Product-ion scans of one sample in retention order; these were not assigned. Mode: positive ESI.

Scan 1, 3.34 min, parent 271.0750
121.0285=35
123.0441=33
137.0262=16
147.0445=71
153.0207=100
165.9372=15
183.0799=18

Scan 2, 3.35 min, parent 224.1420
58.0653=3
60.0802=5
79.0556=8
91.0546=3
93.0709=34
94.0752=3
97.9682=12
101.9494=10
119.0493=4
121.0658=27
122.0675=5
141.9597=4
145.0176=2
163.0727=5
165.0552=100
166.0592=9
167.0676=7
182.9606=5

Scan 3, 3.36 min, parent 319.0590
87.9026=32
105.0345=42
107.0446=29
123.0437=30
147.0415=35
151.0401=33
163.0726=60
193.0516=42
203.1095=34
217.0533=100
225.1032=30
236.9836=74
239.1560=29
241.0435=32
267.0401=31
269.9202=29
277.1479=70
302.2334=29

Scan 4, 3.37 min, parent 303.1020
123.0448=13
137.0242=39
138.0271=4
139.0401=26
140.0424=3
163.0399=28
164.0443=3
167.0353=6
193.0504=12
261.0764=100
261.1151=7
262.0795=16
263.0833=2
285.0733=2

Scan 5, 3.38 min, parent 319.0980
120.0800=2
123.0446=10
146.0967=7
147.0455=13
163.0765=4
165.0251=3
165.0544=14
166.0627=2
167.0343=100
168.0383=8
179.0331=3
192.1015=37
193.1059=10
197.0462=4
209.0451=4
225.0178=3
238.0279=3
279.0587=3

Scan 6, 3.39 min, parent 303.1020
123.0438=10
137.0243=46
138.0262=3
139.0402=30
151.0389=16
153.0207=3
153.0549=2
163.0405=34
164.0436=3
167.0371=4
193.0493=15
261.0768=100
261.1099=11
262.0792=13
262.1125=4
285.0765=2

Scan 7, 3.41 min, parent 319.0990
123.0475=12
146.0964=11
147.0437=15
163.0731=8
165.0169=10
165.0562=9
167.0344=100
179.0352=7
182.9731=8
192.1015=46
193.1023=9
225.0201=7
238.0292=6
243.0315=9
262.0585=8
275.0886=6
279.0549=18
281.0506=6

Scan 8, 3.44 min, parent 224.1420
58.0645=2
60.0799=3
79.0551=11
91.0558=3
93.0711=33
94.0725=2
97.9691=13
101.9501=2
119.0486=3
121.0657=34
122.0701=2
138.9757=2
141.9583=7
163.0665=2
165.0555=100
166.0586=12

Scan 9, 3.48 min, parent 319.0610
131.0523=33
139.0378=33
139.0591=36
149.1283=31
163.0706=80
165.0837=42
175.0187=70
191.9926=33
193.0638=33
201.0041=100
225.1089=61
247.0536=34
269.0795=65
269.0904=46
281.0635=34
287.1418=32
291.0848=35
303.1542=39

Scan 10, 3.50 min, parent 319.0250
88.9000=64
108.1198=83
125.0396=59
151.0788=55
154.0918=56
163.0719=93
201.0094=56
203.0266=58
205.1273=60
219.8729=54
245.1508=61
263.0861=54
269.0788=65
280.8452=52
280.9911=100
301.2148=68
304.1496=66
313.9401=53

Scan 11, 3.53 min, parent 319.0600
107.0857=27
111.0462=41
136.9324=35
139.0485=32
145.1022=29
151.0348=39
163.0722=100
181.0467=32
205.0524=34
225.1086=41
228.0122=30
240.8314=30
243.0611=36
283.1297=38
287.0618=37
288.0324=35
290.0444=29
304.1792=28

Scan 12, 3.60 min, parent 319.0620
73.0460=11
123.0449=30
147.0442=42
149.0604=11
151.0410=15
151.0746=11
163.0737=14
165.0529=26
167.0343=100
197.0441=10
219.1018=11
229.0861=18
247.0997=16
257.0818=17
275.0907=86
276.0948=17
291.1030=13
303.0894=20

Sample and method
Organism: Camellia sinensis
Material: green tea
Project: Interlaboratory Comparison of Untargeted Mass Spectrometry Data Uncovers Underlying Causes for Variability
